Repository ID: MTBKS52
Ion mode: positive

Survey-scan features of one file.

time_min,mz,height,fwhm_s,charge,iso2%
8.59,145.936,1.3e1,6,-,-
8.60,100.512,1.7e1,7,-,-
8.60,111.524,1.5e1,10,-,-
8.61,113.063,1.0e1,5,-,-
8.62,184.992,1.2e1,7,-,-
8.63,115.968,1.9e1,8,-,-
8.64,130.971,3.0e1,3,-,-
8.66,185.993,1.2e1,4,-,-
8.69,201.012,1.9e1,6,-,-
8.69,128.957,4.6e1,8,-,-
8.71,102.093,2.4e1,17,-,-
8.71,112.958,1.4e1,11,-,-
8.73,186.964,2.9e1,3,-,-
8.73,158.004,1.3e1,5,-,-
8.74,130.970,3.4e1,3,-,-
8.75,143.960,1.3e1,5,-,-
8.78,155.001,3.6e1,15,-,-
8.79,111.986,1.8e1,6,-,-
8.80,186.956,2.2e1,4,-,-
8.80,113.016,1.0e1,6,-,-
8.83,115.967,1.7e1,6,-,-
8.83,159.971,1.1e1,6,-,-
8.84,158.005,1.2e1,5,-,-
8.85,141.004,9.1e0,6,-,-
8.86,128.955,4.2e1,23,-,-
8.86,169.986,1.2e1,5,-,-
8.86,117.962,8.2e0,2,-,-
8.86,235.173,8.1e0,3,-,-
8.89,139.991,1.7e1,3,-,-
8.90,130.971,3.6e1,14,-,-
8.90,102.095,2.3e1,3,-,-
8.90,110.020,2.7e1,8,-,-
8.90,145.938,9.3e0,4,-,-
8.93,201.019,2.7e1,2,-,-
8.95,241.890,1.8e1,8,-,-
8.96,186.961,2.7e1,5,-,-
8.96,171.992,1.0e1,5,-,-
8.96,113.020,1.1e1,9,-,-
8.99,369.173,3.8e1,6,-,-
8.99,201.007,3.3e1,4,-,-
9.00,795.342,4.6e1,3,-,-
9.01,791.385,3.8e1,10,-,-
9.01,147.068,1.9e1,6,-,-
9.01,827.265,1.6e1,5,-,-
9.01,115.965,1.3e1,4,-,-
9.01,434.237,1.1e1,4,-,-
9.01,797.334,1.0e1,4,-,-
9.02,425.137,3.0e1,5,-,-
9.02,366.045,1.5e1,4,-,-
9.03,486.099,5.8e1,6,-,-
9.03,405.227,3.3e1,5,-,-
9.03,370.189,1.2e1,4,-,-
9.03,446.266,1.0e1,6,-,-
9.07,111.985,1.7e1,14,-,-
9.08,201.007,2.4e1,6,-,-
9.08,111.522,1.5e1,18,-,-
9.08,106.071,1.2e1,9,-,-
9.09,102.034,9.1e0,7,-,-
9.11,795.346,2.1e1,7,-,-
9.12,487.099,2.2e1,7,-,-
9.12,433.251,4.9e1,3,-,-
9.13,201.011,2.3e1,6,-,-
9.13,100.510,1.8e1,6,-,-
9.14,154.999,2.1e1,3,-,-
9.18,121.070,5.0e1,9,-,-
9.18,267.128,4.6e1,7,-,-
9.18,155.003,2.0e1,4,-,-
9.18,130.970,3.1e1,12,-,-
9.19,433.242,4.9e1,7,-,-
9.20,389.194,3.1e1,7,-,-
9.20,186.961,3.0e1,8,-,-
9.20,795.317,1.6e1,6,-,-
9.21,117.963,8.1e0,4,-,-
9.22,419.233,4.6e1,12,-,-
9.22,128.952,3.1e1,5,-,-
9.22,143.960,1.4e1,6,-,-
9.22,263.102,9.1e0,4,-,-
9.23,140.998,1.1e1,3,-,-
9.23,201.006,2.4e1,4,-,-
9.23,101.072,1.1e1,5,-,-
9.24,115.965,1.5e1,10,-,-
9.24,106.076,1.0e1,3,-,-
9.25,369.179,1.8e1,5,-,-
9.28,111.519,1.1e1,7,-,-
9.29,113.018,1.1e1,7,-,-
9.31,100.515,1.8e1,6,-,-
9.31,241.895,1.6e1,3,-,-
9.34,186.965,2.8e1,3,-,-
9.35,111.523,1.7e1,23,-,-
9.36,158.967,5.9e1,3,-,-
9.36,303.897,8.1e0,6,-,-
9.37,115.970,2.1e1,5,-,-
9.38,145.939,9.3e0,3,-,-
9.41,128.956,3.8e1,20,-,-
9.43,143.960,1.3e1,4,-,-
9.44,139.992,2.4e1,18,-,-
9.45,102.093,2.3e1,5,-,-
9.46,418.237,9.1e0,4,-,-
9.47,117.962,1.0e1,4,-,-
9.48,113.967,5.6e1,10,-,-
9.48,201.011,2.3e1,4,-,-
9.48,275.205,1.1e1,4,-,-
9.48,140.995,9.0e0,9,-,-
9.50,169.977,1.0e1,6,-,-
9.51,113.017,1.1e1,6,-,-
9.52,111.523,2.0e1,4,-,-
9.54,241.892,1.6e1,10,-,-
9.56,156.992,9.1e0,6,-,-
9.59,113.968,5.6e1,29,-,-
9.60,100.512,2.4e1,45,-,-
9.60,112.519,9.1e0,4,-,-
9.61,143.965,1.9e1,17,-,-
9.61,102.092,1.8e1,7,-,-
9.62,182.988,2.9e1,7,-,-
9.62,158.967,5.6e1,5,-,-
9.62,113.018,9.9e0,4,-,-
9.63,130.968,2.6e1,3,-,-
9.63,111.982,1.2e1,4,-,-
9.64,186.963,3.3e1,14,-,-
9.65,184.991,1.4e1,5,-,-
9.68,117.960,9.1e0,3,-,-
9.69,111.520,1.7e1,11,-,-
9.70,159.970,1.0e1,4,-,-
9.71,130.972,2.9e1,10,-,-
9.73,112.522,9.4e0,3,-,-
9.73,113.016,9.1e0,4,-,-
9.73,142.963,1.4e1,3,-,-
9.75,184.989,1.5e1,4,-,-
9.76,139.996,1.9e1,5,-,-
9.76,275.197,1.4e1,7,-,-
9.78,183.086,4.5e1,8,-,-
9.78,128.957,3.1e1,7,-,-
9.82,139.988,3.1e1,8,-,-
9.84,112.519,9.1e0,4,-,-
9.84,185.990,1.0e1,3,-,-
9.85,130.971,2.8e1,3,-,-
9.88,155.001,2.3e1,3,-,-
9.88,112.959,1.3e1,6,-,-
9.89,110.021,3.1e1,46,-,-
9.91,112.019,5.8e1,74,-,-
9.91,128.954,2.6e1,10,-,-
9.92,169.980,9.1e0,4,-,-
9.93,461.288,9.6e0,4,-,-
9.94,100.013,1.0e1,7,-,-
9.95,128.958,3.8e1,10,-,-
9.96,139.985,2.3e1,3,-,-
9.97,415.216,4.3e1,5,-,-
9.98,115.969,1.8e1,7,-,-
9.99,201.010,2.2e1,5,-,-
9.99,111.986,1.5e1,7,-,-
10.00,158.970,5.2e1,6,-,-
10.04,130.966,2.2e1,4,-,-
10.04,143.967,1.6e1,5,-,-
10.05,139.992,1.9e1,5,-,-
10.06,111.522,2.0e1,9,-,-
10.06,182.986,2.1e1,3,-,-
10.07,415.215,2.2e1,4,-,-
10.08,346.307,4.9e1,5,-,-
10.09,128.954,2.6e1,9,-,-
10.09,347.303,1.1e1,3,-,-
10.09,113.017,1.1e1,8,-,-
10.11,241.899,8.4e0,4,-,-
10.11,130.970,2.7e1,5,-,-
10.12,115.969,1.8e1,10,-,-
10.12,184.984,1.5e1,5,-,-
10.12,117.960,8.1e0,6,-,-
10.13,337.241,5.6e1,8,-,-
10.14,111.525,2.2e1,4,-,-
10.16,113.970,5.1e1,10,-,-
10.16,135.119,2.9e1,7,1,-
10.16,130.972,2.8e1,4,-,-
10.16,341.280,1.2e1,5,-,-
10.17,191.185,3.2e1,20,-,-
10.17,102.095,1.6e1,18,-,-
10.18,731.287,5.0e1,4,-,-
10.18,677.383,3.6e1,4,-,-
10.18,100.510,2.3e1,21,-,-
10.18,702.365,1.1e1,5,-,-
10.19,261.229,5.8e1,9,-,-
10.19,695.413,4.5e1,4,-,-
10.19,705.332,3.0e1,4,-,-
10.19,460.274,1.6e1,5,-,-
10.19,201.008,1.4e1,5,-,-
10.20,335.261,5.1e1,6,-,-
10.20,355.277,1.1e1,3,-,-
10.20,112.524,9.1e0,8,-,-
10.21,158.967,5.4e1,16,-,-
10.21,677.378,3.7e1,9,1,-
10.21,358.158,1.2e1,6,-,-
10.21,446.258,9.7e0,7,-,-
10.22,660.368,3.9e1,6,-,-
10.22,733.304,2.0e1,9,-,-
10.22,460.267,1.3e1,4,-,-
10.22,366.151,4.1e1,5,-,-
10.22,376.308,2.8e1,8,-,-
10.22,366.645,1.7e1,7,-,-
10.22,111.522,1.6e1,5,-,-
10.22,309.218,1.1e1,8,-,-
10.23,678.365,1.4e1,5,-,-
10.23,159.967,9.1e0,8,-,-
10.24,391.327,3.0e1,4,-,-
10.24,705.825,1.7e1,3,-,-
10.25,143.964,1.7e1,15,-,-
10.26,139.986,2.1e1,4,-,-
10.26,113.022,9.6e0,11,-,-
10.27,367.153,5.1e1,2,-,-
10.27,376.314,3.6e1,7,-,-
10.27,112.523,1.0e1,7,-,-
10.27,209.194,8.1e0,3,-,-
10.27,425.295,2.4e1,5,-,-
10.27,201.013,1.9e1,3,-,-
10.27,262.229,1.2e1,8,-,-
10.27,568.242,1.1e1,5,-,-
10.28,337.241,4.0e1,9,-,-
10.28,184.986,1.5e1,7,-,-
10.28,361.312,1.1e1,3,-,-
10.28,133.084,1.1e1,3,-,-
10.30,477.286,4.4e1,9,-,-
10.30,140.998,1.1e1,4,-,-
10.31,434.350,2.9e1,13,-,-
10.32,111.988,1.7e1,10,-,-
10.32,336.273,1.5e1,4,-,-
10.32,102.092,1.4e1,7,-,-
10.33,367.156,4.2e1,7,-,-
10.33,695.415,3.5e1,4,-,-
10.33,360.322,1.9e1,6,-,-
10.33,420.335,3.4e1,11,-,-
10.34,434.357,3.2e1,6,-,-
10.34,111.983,1.3e1,5,-,-
10.34,368.668,1.1e1,6,-,-
10.35,615.308,1.3e1,4,-,-
10.36,405.351,2.0e1,6,-,-
10.36,571.237,1.4e1,7,-,-
10.37,492.279,3.8e1,7,-,-
10.37,425.295,2.4e1,7,-,-
10.37,201.009,1.8e1,5,-,-
10.37,151.096,1.6e1,12,-,-
10.37,158.005,9.5e0,10,-,-
10.38,286.622,1.1e1,6,-,-
10.38,519.124,1.0e1,4,-,-
10.38,158.967,5.1e1,29,-,-
10.38,115.969,1.9e1,8,-,-
10.38,184.996,1.5e1,3,-,-
10.39,139.992,2.5e1,6,-,-
10.39,130.969,1.9e1,11,-,-
10.40,111.520,1.7e1,11,-,-
10.41,448.367,2.2e1,14,1,-
10.42,100.514,2.3e1,7,-,-
10.44,191.187,2.3e1,4,-,-
10.44,493.287,1.6e1,3,-,-
10.44,617.255,1.4e1,5,-,-
10.44,101.512,8.1e0,3,-,-
10.44,112.021,5.1e1,7,-,-
10.44,515.330,4.6e1,3,-,-
10.44,341.274,2.2e1,4,-,-
10.44,112.519,1.5e1,13,-,-
10.44,366.652,1.3e1,5,-,-
10.44,1043.516,1.1e1,6,-,-
10.45,182.980,2.9e1,4,-,-
10.45,135.122,2.2e1,3,-,-
10.46,113.966,5.1e1,30,-,-
10.46,110.022,2.7e1,21,-,-
10.46,185.986,9.1e0,8,-,-
10.47,677.381,4.3e1,6,1,-
10.47,368.152,3.6e1,6,-,-
10.47,733.286,2.8e1,6,-,-
10.47,704.821,2.7e1,5,-,-
10.48,498.316,3.5e1,6,-,-
10.48,569.240,2.1e1,5,-,-
10.48,702.351,2.1e1,5,-,-
10.48,673.302,1.6e1,4,-,-
10.48,1375.719,1.4e1,5,-,-
10.48,141.000,1.2e1,6,-,-
10.49,704.329,4.4e1,4,-,-
10.49,651.256,8.1e0,4,-,-
10.49,366.152,4.2e1,10,-,-
10.49,660.364,3.4e1,5,-,-
10.49,701.357,3.3e1,7,-,-
10.49,516.324,2.2e1,5,-,-
10.49,468.312,1.9e1,3,-,-
10.49,571.237,1.7e1,6,-,-
10.49,596.296,1.2e1,5,-,-
10.50,182.987,2.3e1,9,-,-
10.51,1153.629,9.1e0,6,-,-
10.52,376.315,1.7e1,5,-,-
10.53,390.332,4.8e1,4,-,-
10.53,241.888,1.6e1,6,-,-
10.54,1152.639,1.6e1,7,-,-
10.55,420.326,1.5e1,5,-,-
10.55,185.991,1.2e1,4,-,-
10.55,128.954,2.6e1,23,-,-
10.56,143.968,1.6e1,9,-,-
10.56,448.357,9.1e0,3,-,-
10.57,154.999,2.0e1,4,-,-
10.57,704.823,1.1e1,3,-,-
10.59,412.208,1.9e1,3,-,-
10.59,102.095,1.3e1,7,-,-
10.60,269.184,9.1e0,6,-,-
10.60,130.010,8.1e0,3,-,-
10.60,492.273,5.6e1,11,-,-
10.60,110.021,2.9e1,6,-,-
10.60,115.967,1.9e1,6,-,-
10.61,412.222,2.7e1,4,-,-
10.61,696.420,1.4e1,4,-,-
10.61,185.990,9.0e0,3,-,-
10.62,540.315,2.3e1,9,-,-
10.62,677.369,1.6e1,7,-,-
10.62,113.019,1.3e1,5,-,-
10.63,695.406,5.4e1,10,-,-
10.63,158.965,4.9e1,6,-,-
10.63,452.249,3.3e1,9,-,-
10.63,139.989,2.7e1,6,-,-
10.63,595.298,1.7e1,5,-,-
10.63,115.972,1.5e1,4,-,-
10.63,368.643,8.6e0,3,-,-
10.64,617.263,2.4e1,3,-,-
10.64,336.266,1.7e1,10,-,-
10.64,733.292,1.2e1,3,-,-
10.65,286.623,2.2e1,9,-,-
10.66,367.147,3.4e1,3,-,-
10.66,732.302,1.5e1,7,-,-
10.66,113.969,5.3e1,11,-,-
10.66,110.023,2.4e1,8,-,-
10.68,701.365,2.5e1,7,-,-
10.69,452.241,2.4e1,3,-,-
10.69,571.250,1.1e1,4,-,-
10.70,130.970,1.9e1,10,-,-
10.71,184.986,1.9e1,4,-,-
10.71,458.259,9.1e0,4,-,-
10.72,143.962,1.8e1,4,-,-
10.72,696.410,1.4e1,6,-,-
10.72,617.248,1.1e1,5,-,-
10.72,145.957,9.1e0,7,-,-
10.73,368.156,1.9e1,8,-,-
10.73,112.521,1.2e1,5,-,-
10.73,158.014,1.1e1,5,-,-
10.74,182.981,2.4e1,6,-,-
10.74,111.984,9.9e0,3,-,-
10.75,731.299,4.3e1,8,-,-
10.75,515.323,2.6e1,5,-,-
10.75,201.013,1.7e1,8,-,-
10.76,111.520,1.9e1,8,-,-
10.77,139.993,3.0e1,7,-,-
10.78,113.968,4.9e1,45,-,-
10.78,186.968,2.3e1,4,-,-
10.78,458.269,8.3e0,3,-,-
10.79,335.263,4.3e1,3,-,-
10.79,155.000,2.2e1,3,-,-
10.80,577.289,3.3e1,5,-,-
10.80,100.512,2.4e1,25,-,-
10.81,595.283,2.4e1,4,-,-
10.82,100.511,2.9e1,29,-,-
10.82,113.015,1.1e1,3,-,-
10.82,112.962,8.9e0,6,-,-
10.83,158.965,5.0e1,7,-,-
10.83,184.989,2.3e1,9,-,-
10.83,469.168,8.6e0,3,-,-
10.84,115.971,2.2e1,10,-,-
10.85,233.154,8.1e0,6,-,-
10.86,577.278,3.3e1,3,1,-
10.86,102.091,1.1e1,14,-,-
10.86,100.014,1.0e1,6,-,-
10.87,128.956,2.9e1,16,-,-
10.87,186.958,1.9e1,3,-,-
10.88,158.009,1.2e1,4,-,-
10.88,169.983,9.1e0,9,-,-
10.88,1016.519,1.6e1,3,-,-
10.89,155.002,2.1e1,5,-,-
10.89,412.207,1.1e1,5,-,-
10.91,577.281,3.4e1,3,-,-
10.93,201.006,1.2e1,4,-,-
10.94,110.023,2.1e1,6,-,-
10.94,112.523,1.4e1,8,-,-
10.94,113.018,1.1e1,7,-,-
10.95,130.972,2.3e1,8,-,-
10.95,112.516,1.4e1,4,-,-
10.96,558.178,3.6e1,7,-,-
10.96,139.992,3.1e1,9,-,-
10.96,1009.511,1.9e1,7,-,-
10.97,527.243,4.5e1,16,-,-
10.97,158.969,4.5e1,15,-,-
10.97,128.962,2.4e1,7,-,-
10.97,562.176,1.0e1,5,-,-
10.98,140.963,1.0e1,3,-,-
10.99,117.961,8.1e0,5,-,-
10.99,115.968,2.1e1,2,-,-
10.99,461.191,1.2e1,4,-,-
10.99,169.983,9.1e0,9,-,-
10.99,560.190,9.1e0,4,-,-
11.00,113.022,9.8e0,6,-,-
11.00,185.989,9.1e0,5,-,-
11.00,563.184,8.6e0,4,-,-
11.01,139.990,2.6e1,6,-,-
11.02,110.021,3.2e1,40,-,-
11.02,141.008,1.3e1,2,-,-
11.02,307.197,1.1e1,5,-,-
11.02,101.075,9.8e0,3,-,-
11.03,143.963,2.2e1,13,-,-
11.03,577.271,2.1e1,4,-,-
11.04,182.988,2.7e1,5,-,-
